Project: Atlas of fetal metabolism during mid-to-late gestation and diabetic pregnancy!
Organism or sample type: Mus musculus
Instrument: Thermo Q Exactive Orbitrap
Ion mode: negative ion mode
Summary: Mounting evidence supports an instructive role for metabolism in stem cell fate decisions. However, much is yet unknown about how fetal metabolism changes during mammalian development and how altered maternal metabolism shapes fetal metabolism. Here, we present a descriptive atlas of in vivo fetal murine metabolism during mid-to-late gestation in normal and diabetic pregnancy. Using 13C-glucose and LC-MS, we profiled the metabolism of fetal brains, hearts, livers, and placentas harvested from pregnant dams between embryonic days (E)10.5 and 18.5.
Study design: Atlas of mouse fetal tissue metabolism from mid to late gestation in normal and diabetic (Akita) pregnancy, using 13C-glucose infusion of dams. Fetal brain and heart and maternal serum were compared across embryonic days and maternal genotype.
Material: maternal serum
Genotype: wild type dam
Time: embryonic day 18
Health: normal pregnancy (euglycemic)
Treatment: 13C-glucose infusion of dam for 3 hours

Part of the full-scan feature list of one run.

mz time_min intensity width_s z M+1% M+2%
375.8676 16.06 8.0e4 13 - - -
366.8843 16.06 6.9e4 20 - - -
478.8553 16.06 5.3e4 27 - - -
436.8429 16.06 5.3e4 14 - - -
320.9014 16.06 4.8e4 20 - - -
540.8178 16.06 3.5e4 14 - - -
101.9793 16.06 3.4e4 24 - - -
406.8682 16.06 2.9e4 10 - - -
432.8569 16.06 2.7e4 17 - - -
500.8224 16.06 1.8e4 24 - - -
100.9949 16.12 1.1e5 13 - - -
182.8965 16.12 1.1e5 55 - - -
505.8321 16.12 1.0e5 13 - - -
182.9545 16.12 8.8e4 171 - - -
417.8600 16.12 7.0e4 17 - - -
538.8186 16.12 6.9e4 13 - - -
399.8694 16.12 6.1e4 26 - - -
620.7813 16.12 3.7e4 13 - - -
472.8476 16.12 3.7e4 13 - - -
184.9514 16.12 3.1e4 116 - - -
243.9795 16.12 2.5e4 108 - - -
767.4104 16.17 1.2e5 32 - - -
855.7212 16.17 6.7e4 16 - - -
643.7938 16.17 6.4e4 20 - - -
738.7529 16.23 2.8e5 32 1 19 -
754.0785 16.23 1.6e5 23 - - -
183.0285 16.23 1.2e5 106 - - -
897.7001 16.23 1.2e5 29 - - -
719.2596 16.23 7.4e4 26 - - -
877.7031 16.28 1.5e5 26 - - -
182.9372 16.28 1.2e5 65 - - -
983.6678 16.28 1.1e5 23 - - -
873.3766 16.28 9.5e4 19 - - -
866.7126 16.28 8.4e4 29 - - -
163.0124 16.28 7.2e4 22 - - -
754.4143 16.28 5.6e4 19 - - -
719.0917 16.28 3.7e4 13 - - -
771.7398 16.33 2.6e5 29 - - -
696.7737 16.33 1.8e5 23 - - -
732.0899 16.33 1.6e5 23 - - -
134.9839 16.33 1.5e5 72 - - -
860.0433 16.33 1.1e5 23 - - -
206.9183 16.33 1.1e5 10 - - -
838.0536 16.33 9.4e4 16 - - -
813.7309 16.33 7.0e4 19 - - -
178.9740 16.33 6.0e4 57 - - -
654.7849 16.39 3.1e5 29 - - -
122.9840 16.39 2.8e5 29 - - -
166.8982 16.39 2.6e5 19 - - -
294.7691 16.39 2.4e5 25 - - -
266.9281 16.39 2.4e5 32 - - -
188.9724 16.39 2.1e5 22 - - -
140.9322 16.39 2.0e5 28 - - -
791.7355 16.39 2.0e5 29 - - -
250.9387 16.39 2.0e5 32 - - -
206.9809 16.39 1.9e5 29 - - -
184.9937 16.39 1.9e5 32 - - -
228.9563 16.39 1.8e5 35 - - -
100.9975 16.39 1.8e5 29 - - -
206.8702 16.39 1.7e5 22 - - -
228.9767 16.39 1.7e5 22 - - -
162.9034 16.39 1.7e5 19 - - -
601.8031 16.39 1.6e5 32 - - -
372.8916 16.39 1.6e5 29 - - -
400.6546 16.39 1.5e5 19 - - -
789.4004 16.39 1.5e5 19 - - -
134.9713 16.39 1.5e5 16 - - -
184.8999 16.39 1.4e5 35 - - -
332.8997 16.39 1.3e5 29 - - -
760.7491 16.39 1.2e5 26 - - -
140.9706 16.39 1.2e5 32 - - -
162.9513 16.39 1.1e5 13 - - -
143.0309 16.39 1.1e5 45 - - -
188.9222 16.39 9.9e4 38 - - -
950.6823 16.39 9.6e4 22 - - -
895.3647 16.39 9.0e4 19 - - -
292.9074 16.39 8.8e4 22 - - -
144.9278 16.39 7.4e4 41 - - -
633.2917 16.39 7.3e4 26 - - -
746.7507 16.39 7.0e4 19 - - -
315.4000 16.39 5.9e4 13 - - -
359.8901 16.43 3.7e5 22 - - -
453.8478 16.43 3.4e5 19 - - -
100.9872 16.43 3.3e5 38 - - -
200.9558 16.43 3.0e5 38 - - -
166.9796 16.43 3.0e5 29 - - -
294.9580 16.43 3.0e5 22 - - -
204.9691 16.43 2.8e5 28 - - -
526.8254 16.43 2.6e5 29 - - -
166.9307 16.43 2.3e5 19 - - -
802.7369 16.43 2.3e5 29 - - -
256.9257 16.43 2.2e5 25 - - -
140.9945 16.43 2.2e5 28 - - -
908.7028 16.43 2.2e5 32 - - -
162.9807 16.43 2.1e5 25 - - -
303.9079 16.43 2.1e5 16 - - -
334.9620 16.43 2.0e5 22 - - -
188.9493 16.43 1.9e5 32 - - -
122.9720 16.43 1.9e5 35 - - -
400.9528 16.43 1.9e5 16 - - -
